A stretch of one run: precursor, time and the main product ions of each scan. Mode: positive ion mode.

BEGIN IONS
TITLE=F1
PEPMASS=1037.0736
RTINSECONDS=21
83.055 7
111.970 7
116.066 100
117.067 13
118.082 5
175.117 15
178.054 6
185.070 7
190.016 8
194.033 5
220.034 10
429.952 7
922.009 39
923.007 23
END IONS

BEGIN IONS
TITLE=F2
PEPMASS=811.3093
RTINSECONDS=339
134.959 9
134.996 9
176.029 9
223.030 9
232.065 9
254.058 10
338.029 10
409.160 15
410.157 10
410.455 9
425.137 100
426.135 51
427.141 14
629.566 11
END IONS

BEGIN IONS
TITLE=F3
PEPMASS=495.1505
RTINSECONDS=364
84.076 17
94.972 12
119.081 11
119.109 11
142.996 14
173.089 10
202.103 10
295.083 14
415.204 12
437.193 100
437.257 10
438.189 46
439.208 15
493.453 11
END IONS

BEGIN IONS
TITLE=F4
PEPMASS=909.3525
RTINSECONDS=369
268.132 6
437.191 100
437.275 5
438.196 26
471.171 6
489.145 5
490.128 8
491.133 18
495.149 9
496.163 14
497.151 6
498.357 5
499.160 21
547.169 6
END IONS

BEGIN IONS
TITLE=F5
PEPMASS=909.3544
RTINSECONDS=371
184.068 10
425.315 9
437.192 100
437.280 8
438.201 18
489.137 9
490.274 9
491.124 11
495.153 10
500.130 8
523.015 9
582.039 11
784.109 8
818.256 9
END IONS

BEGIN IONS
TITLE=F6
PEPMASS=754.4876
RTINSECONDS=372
115.108 11
168.990 11
184.973 14
205.094 11
252.795 10
299.921 10
339.134 11
406.974 9
437.192 100
437.275 10
438.200 50
503.841 14
565.167 12
579.109 11
END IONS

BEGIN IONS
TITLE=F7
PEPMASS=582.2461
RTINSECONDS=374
119.085 11
124.079 10
124.986 9
135.072 10
167.088 11
185.070 9
219.017 10
370.268 9
433.124 9
437.191 100
438.196 40
439.206 10
439.252 9
543.127 9
END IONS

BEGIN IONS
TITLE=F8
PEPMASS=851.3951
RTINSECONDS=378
80.944 12
117.018 15
147.049 19
204.136 14
437.192 100
438.199 32
484.197 13
513.187 16
523.657 15
532.271 13
619.693 13
661.034 13
690.660 15
809.031 13
END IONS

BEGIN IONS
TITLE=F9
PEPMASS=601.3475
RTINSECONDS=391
81.063 7
104.115 7
109.024 6
282.273 10
301.176 6
322.271 17
323.157 100
323.279 7
324.163 12
335.140 7
339.281 6
483.245 6
484.061 6
484.245 8
END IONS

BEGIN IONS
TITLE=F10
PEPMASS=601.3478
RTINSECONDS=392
166.151 14
217.050 15
231.066 14
288.914 14
304.060 13
322.267 18
323.159 100
324.165 24
337.269 14
347.168 15
499.144 19
499.220 14
500.971 14
542.322 14
END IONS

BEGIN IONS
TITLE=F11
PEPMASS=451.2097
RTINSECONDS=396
83.080 12
134.998 11
137.131 10
153.120 10
172.029 10
195.170 9
257.247 18
313.274 100
323.161 12
354.279 9
371.175 9
393.173 9
405.159 11
417.131 11
END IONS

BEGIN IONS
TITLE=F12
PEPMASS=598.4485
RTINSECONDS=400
140.060 13
151.022 15
184.074 13
192.019 14
268.090 16
308.380 17
339.285 100
340.353 13
353.056 14
377.888 16
394.254 14
399.243 14
451.189 15
452.190 13
END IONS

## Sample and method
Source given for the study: Homo sapiens
Instrument: maXis
Preparation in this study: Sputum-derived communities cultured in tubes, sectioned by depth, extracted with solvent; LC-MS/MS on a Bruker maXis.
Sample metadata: treatment: untreated; material: sputum culture section
Data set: 3D WinCF Tubes
Repository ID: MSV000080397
